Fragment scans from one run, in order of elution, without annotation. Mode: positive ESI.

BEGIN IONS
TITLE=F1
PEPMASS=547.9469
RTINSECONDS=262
318.970 6
281.013 14
210.009 9
208.012 18
156.039 100
END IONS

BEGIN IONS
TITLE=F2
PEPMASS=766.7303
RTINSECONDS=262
570.797 21
570.760 21
568.808 14
526.786 14
472.803 82
470.819 21
470.804 35
428.808 14
374.851 44
374.832 85
372.835 100
334.892 14
332.902 14
234.911 14
208.002 7
178.874 35
176.873 37
136.938 7
END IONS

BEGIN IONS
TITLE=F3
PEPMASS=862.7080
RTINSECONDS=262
706.689 6
666.775 54
568.778 100
566.979 6
530.845 6
528.849 6
470.932 6
470.816 78
403.973 6
372.835 75
334.894 6
332.889 6
234.913 12
176.873 18
END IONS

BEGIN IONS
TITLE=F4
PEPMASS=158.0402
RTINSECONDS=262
40.963 100
END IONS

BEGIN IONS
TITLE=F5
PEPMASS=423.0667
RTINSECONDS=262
156.039 100
112.049 8
END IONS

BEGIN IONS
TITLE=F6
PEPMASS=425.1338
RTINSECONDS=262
335.111 25
317.098 13
248.096 13
220.035 25
217.056 38
217.044 13
202.032 38
200.020 13
189.069 13
176.066 13
160.047 100
158.057 13
158.050 51
156.039 78
114.033 13
END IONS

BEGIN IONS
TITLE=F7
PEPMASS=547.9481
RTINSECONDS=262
379.061 14
281.015 54
210.013 47
209.020 7
208.012 87
156.041 100
END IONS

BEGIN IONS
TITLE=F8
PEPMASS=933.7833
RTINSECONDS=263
737.901 35
737.848 100
737.795 70
677.856 35
639.871 96
541.874 52
470.801 35
443.917 35
443.893 18
443.881 18
377.063 18
372.840 35
372.827 35
305.987 18
234.909 18
208.018 35
207.998 18
176.865 18
END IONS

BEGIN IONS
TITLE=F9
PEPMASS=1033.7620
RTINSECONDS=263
935.829 28
935.778 28
837.856 42
837.799 55
835.799 69
766.773 28
739.842 100
739.788 42
737.837 28
668.813 14
668.791 14
668.726 14
666.783 28
641.870 42
641.849 14
641.817 14
568.795 14
443.908 14
END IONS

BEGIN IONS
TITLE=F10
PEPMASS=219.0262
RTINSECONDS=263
133.094 100
102.090 100
END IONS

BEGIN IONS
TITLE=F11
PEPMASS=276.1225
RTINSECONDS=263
159.041 54
158.041 100
157.043 17
156.037 11
115.055 11
115.045 6
114.054 17
104.109 17
40.961 17
END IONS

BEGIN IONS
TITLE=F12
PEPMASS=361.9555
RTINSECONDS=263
208.018 21
208.006 11
193.039 5
192.036 5
94.929 100
END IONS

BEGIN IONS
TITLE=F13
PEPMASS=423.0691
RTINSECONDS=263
156.043 100
112.055 6
END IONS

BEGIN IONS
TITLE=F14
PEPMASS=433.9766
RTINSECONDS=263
281.013 8
264.980 4
209.014 8
208.020 100
166.963 8
166.956 21
156.046 8
138.938 4
137.949 4
136.934 4
94.929 35
END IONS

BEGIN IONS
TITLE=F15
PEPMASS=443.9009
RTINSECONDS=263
242.002 8
208.018 17
176.875 100
158.047 45
157.034 8
156.043 80
94.932 17
END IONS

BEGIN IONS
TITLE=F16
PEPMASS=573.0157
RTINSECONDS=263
377.072 16
305.991 8
208.014 100
178.873 5
END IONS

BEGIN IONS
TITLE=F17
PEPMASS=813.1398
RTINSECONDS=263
715.210 6
644.119 4
644.076 7
546.116 85
475.055 21
475.034 40
377.058 100
305.991 4
305.984 6
208.012 31
END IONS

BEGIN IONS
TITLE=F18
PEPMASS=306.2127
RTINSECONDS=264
208.016 8
189.132 51
172.108 15
130.086 21
118.087 100
70.067 20
60.056 22
END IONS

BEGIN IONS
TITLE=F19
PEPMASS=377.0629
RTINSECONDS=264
208.014 100
END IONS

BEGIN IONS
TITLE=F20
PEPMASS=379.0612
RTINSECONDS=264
210.011 100
209.018 6
208.014 50
40.961 21
END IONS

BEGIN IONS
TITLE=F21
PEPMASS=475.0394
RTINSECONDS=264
208.010 100
END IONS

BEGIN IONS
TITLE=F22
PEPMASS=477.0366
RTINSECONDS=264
263.988 12
245.964 6
210.017 65
209.014 6
208.014 100
176.875 15
94.929 48
END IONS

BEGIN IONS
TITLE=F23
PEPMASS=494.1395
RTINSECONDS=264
156.044 100
112.049 6
END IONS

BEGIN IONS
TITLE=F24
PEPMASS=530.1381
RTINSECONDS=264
361.074 7
208.016 100
192.034 14
156.044 4
END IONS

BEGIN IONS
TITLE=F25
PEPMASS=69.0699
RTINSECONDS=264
41.041 100
END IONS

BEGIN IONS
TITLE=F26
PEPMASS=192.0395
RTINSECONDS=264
120.072 100
END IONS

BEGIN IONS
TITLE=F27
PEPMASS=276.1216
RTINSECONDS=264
159.048 100
158.038 75
157.038 7
156.037 7
115.061 14
115.048 14
114.049 21
85.026 10
40.962 31
END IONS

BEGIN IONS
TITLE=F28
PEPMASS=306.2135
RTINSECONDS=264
189.134 43
172.112 11
130.088 23
118.088 100
70.065 21
60.056 14
END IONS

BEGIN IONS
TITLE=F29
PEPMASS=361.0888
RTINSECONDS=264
301.139 8
230.060 8
208.014 100
192.050 52
189.134 8
170.051 8
130.093 8
118.084 8
98.975 8
88.021 8
70.063 8
END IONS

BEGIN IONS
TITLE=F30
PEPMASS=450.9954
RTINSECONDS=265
282.015 7
241.991 7
208.016 100
112.894 40
END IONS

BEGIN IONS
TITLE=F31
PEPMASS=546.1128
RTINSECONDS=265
208.014 100
END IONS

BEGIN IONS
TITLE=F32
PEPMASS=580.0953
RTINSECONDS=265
411.039 6
377.066 6
242.002 100
208.010 56
178.872 6
156.043 10
END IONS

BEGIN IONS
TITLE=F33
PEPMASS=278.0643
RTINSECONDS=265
40.962 100
END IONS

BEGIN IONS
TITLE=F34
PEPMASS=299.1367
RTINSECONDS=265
182.057 100
156.046 71
112.062 7
112.047 14
96.969 14
END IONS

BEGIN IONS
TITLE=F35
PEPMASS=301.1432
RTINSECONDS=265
184.141 67
184.063 67
184.047 67
170.045 100
158.046 33
153.015 33
152.040 33
140.036 33
126.056 33
124.042 100
56.964 33
END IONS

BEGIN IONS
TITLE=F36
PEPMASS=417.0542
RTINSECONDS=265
286.164 100
285.157 25
240.150 25
208.032 25
208.014 75
96.923 25
94.933 50
94.925 50
END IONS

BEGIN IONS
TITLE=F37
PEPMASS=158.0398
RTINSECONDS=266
40.962 100
END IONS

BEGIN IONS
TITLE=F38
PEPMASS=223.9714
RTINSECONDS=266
127.034 100
119.039 100
98.063 100
END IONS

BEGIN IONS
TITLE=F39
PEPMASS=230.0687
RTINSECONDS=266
124.042 31
122.027 16
98.973 100
96.059 16
END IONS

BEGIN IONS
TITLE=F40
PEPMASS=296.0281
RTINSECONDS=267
279.129 100
279.104 50
END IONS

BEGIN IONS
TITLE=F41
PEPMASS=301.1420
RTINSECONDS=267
283.130 20
184.137 20
184.069 20
184.057 80
170.053 100
158.038 20
153.028 20
153.019 40
152.038 20
140.030 20
126.061 40
124.042 40
122.021 20
108.006 20
56.967 20
56.960 20
40.959 20
END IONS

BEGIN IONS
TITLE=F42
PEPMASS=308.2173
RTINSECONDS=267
191.132 25
190.145 25
190.137 50
190.129 50
189.127 50
176.875 100
132.088 50
130.080 25
120.085 25
118.088 75
94.929 75
71.066 50
60.053 25
40.960 25
END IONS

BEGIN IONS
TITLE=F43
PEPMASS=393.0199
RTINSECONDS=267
242.116 56
241.114 23
240.102 23
223.963 100
208.002 45
166.064 11
160.897 11
150.027 11
END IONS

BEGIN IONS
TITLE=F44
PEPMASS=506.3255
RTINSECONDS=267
389.251 100
389.201 8
372.214 8
208.014 8
176.873 15
176.864 8
157.115 8
118.082 15
END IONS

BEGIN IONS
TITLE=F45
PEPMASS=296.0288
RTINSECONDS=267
279.134 100
279.118 50
165.966 100
END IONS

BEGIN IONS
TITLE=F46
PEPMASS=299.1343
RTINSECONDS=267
182.065 67
182.053 100
156.041 40
112.047 13
END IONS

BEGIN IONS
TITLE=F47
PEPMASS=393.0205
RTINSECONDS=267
318.960 7
242.127 39
241.124 13
240.102 7
224.001 13
223.967 100
223.280 7
208.030 13
208.018 33
207.992 7
166.075 13
112.894 7
END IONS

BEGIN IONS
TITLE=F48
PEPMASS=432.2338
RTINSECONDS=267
356.054 5
301.137 100
284.126 5
284.093 5
257.130 5
208.012 5
187.074 5
170.061 9
170.039 37
153.019 5
END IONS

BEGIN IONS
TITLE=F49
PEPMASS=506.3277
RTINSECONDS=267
389.254 100
372.200 10
176.886 10
176.875 10
165.933 10
118.079 10
END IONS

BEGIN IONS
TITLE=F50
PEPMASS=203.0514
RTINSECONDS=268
116.071 100
100.018 100
86.096 100
END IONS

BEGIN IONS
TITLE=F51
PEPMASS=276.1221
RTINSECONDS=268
159.045 84
158.052 67
158.034 100
156.050 17
156.032 17
115.056 50
114.052 34
114.043 17
98.959 17
40.959 50
END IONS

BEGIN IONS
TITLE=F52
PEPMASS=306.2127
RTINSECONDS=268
189.134 54
172.110 17
130.083 24
118.088 100
70.065 26
60.054 28
END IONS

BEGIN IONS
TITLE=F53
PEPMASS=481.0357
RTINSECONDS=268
320.100 8
296.028 100
290.093 8
260.081 8
260.060 8
230.080 16
223.971 40
208.010 8
189.119 8
156.041 16
118.093 8
118.085 16
118.073 8
END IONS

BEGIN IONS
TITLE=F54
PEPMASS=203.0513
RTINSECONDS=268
98.022 100
86.096 100
86.091 100
44.053 100
END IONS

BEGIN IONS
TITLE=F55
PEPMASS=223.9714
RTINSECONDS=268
138.043 100
136.071 100
97.026 100
57.066 100
END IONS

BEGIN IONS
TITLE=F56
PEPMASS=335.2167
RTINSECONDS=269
218.138 100
204.025 6
160.042 18
159.062 25
141.055 12
118.087 6
112.892 12
85.026 95
67.980 6
60.085 12
60.078 25
END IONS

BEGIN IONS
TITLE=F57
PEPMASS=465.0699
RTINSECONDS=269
447.055 5
296.033 100
296.016 27
280.091 5
280.065 11
280.053 35
244.079 16
223.976 31
223.955 5
218.138 5
208.006 11
208.000 11
END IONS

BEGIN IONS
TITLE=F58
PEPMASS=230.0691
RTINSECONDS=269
124.044 20
122.019 10
118.084 10
116.039 10
98.975 100
85.067 10
85.023 10
70.025 10
56.964 10
END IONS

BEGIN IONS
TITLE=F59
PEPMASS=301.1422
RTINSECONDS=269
211.126 25
170.048 100
153.019 75
152.044 25
140.040 25
126.053 25
125.030 25
124.042 100
109.027 25
56.967 25
56.963 75
END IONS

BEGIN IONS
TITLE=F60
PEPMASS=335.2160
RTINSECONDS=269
218.138 100
204.039 7
159.082 5
159.061 19
85.030 65
60.086 5
60.080 7
END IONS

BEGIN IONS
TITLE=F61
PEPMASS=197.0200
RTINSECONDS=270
114.947 100
END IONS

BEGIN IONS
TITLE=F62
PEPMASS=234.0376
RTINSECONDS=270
217.112 50
163.093 50
161.077 50
155.068 50
142.081 50
124.075 50
123.057 50
118.088 100
117.104 100
98.018 50
90.052 50
85.024 50
72.044 50
59.049 50
END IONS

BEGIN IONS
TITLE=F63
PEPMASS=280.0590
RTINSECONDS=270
236.035 15
150.020 31
149.016 15
136.084 15
120.080 61
120.069 15
59.061 31
40.962 100
END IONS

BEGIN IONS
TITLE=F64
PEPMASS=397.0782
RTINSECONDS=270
324.077 100
324.057 67
296.035 100
296.016 67
267.087 33
176.068 100
158.033 33
156.055 33
156.039 67
112.892 67
112.052 33
40.961 33
END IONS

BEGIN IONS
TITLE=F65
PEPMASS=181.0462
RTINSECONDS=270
98.972 100
54.985 17
END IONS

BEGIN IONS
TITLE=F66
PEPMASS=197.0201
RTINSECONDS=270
72.935 100
END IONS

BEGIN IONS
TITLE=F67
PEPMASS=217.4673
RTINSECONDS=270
85.026 100
84.081 16
60.079 16
END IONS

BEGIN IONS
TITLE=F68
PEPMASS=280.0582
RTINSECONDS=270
150.028 28
149.021 14
120.082 71
86.091 14
59.058 14
40.961 100
END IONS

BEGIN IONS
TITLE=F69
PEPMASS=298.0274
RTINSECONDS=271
239.114 100
112.900 100
40.960 100
END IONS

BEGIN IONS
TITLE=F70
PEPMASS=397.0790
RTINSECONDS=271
324.072 40
324.057 100
296.035 80
296.023 80
231.923 20
176.063 40
158.036 20
156.051 40
END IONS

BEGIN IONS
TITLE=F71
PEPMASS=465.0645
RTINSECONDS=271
296.037 100
296.023 65
296.013 26
280.064 52
280.038 26
244.103 13
244.081 65
243.987 13
242.090 13
223.990 13
223.971 52
208.022 13
208.000 65
165.966 13
END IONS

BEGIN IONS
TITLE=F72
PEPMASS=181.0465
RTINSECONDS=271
98.975 100
54.987 13
END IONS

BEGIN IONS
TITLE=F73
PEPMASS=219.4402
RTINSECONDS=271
86.031 50
85.028 100
END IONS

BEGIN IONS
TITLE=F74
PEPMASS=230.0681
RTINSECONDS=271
124.050 40
124.034 20
118.081 20
112.022 20
98.984 20
98.975 100
86.031 40
85.028 40
56.968 40
END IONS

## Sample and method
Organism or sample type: Homo sapiens
Instrument: ABI Sciex 6600 TripleTOF
Run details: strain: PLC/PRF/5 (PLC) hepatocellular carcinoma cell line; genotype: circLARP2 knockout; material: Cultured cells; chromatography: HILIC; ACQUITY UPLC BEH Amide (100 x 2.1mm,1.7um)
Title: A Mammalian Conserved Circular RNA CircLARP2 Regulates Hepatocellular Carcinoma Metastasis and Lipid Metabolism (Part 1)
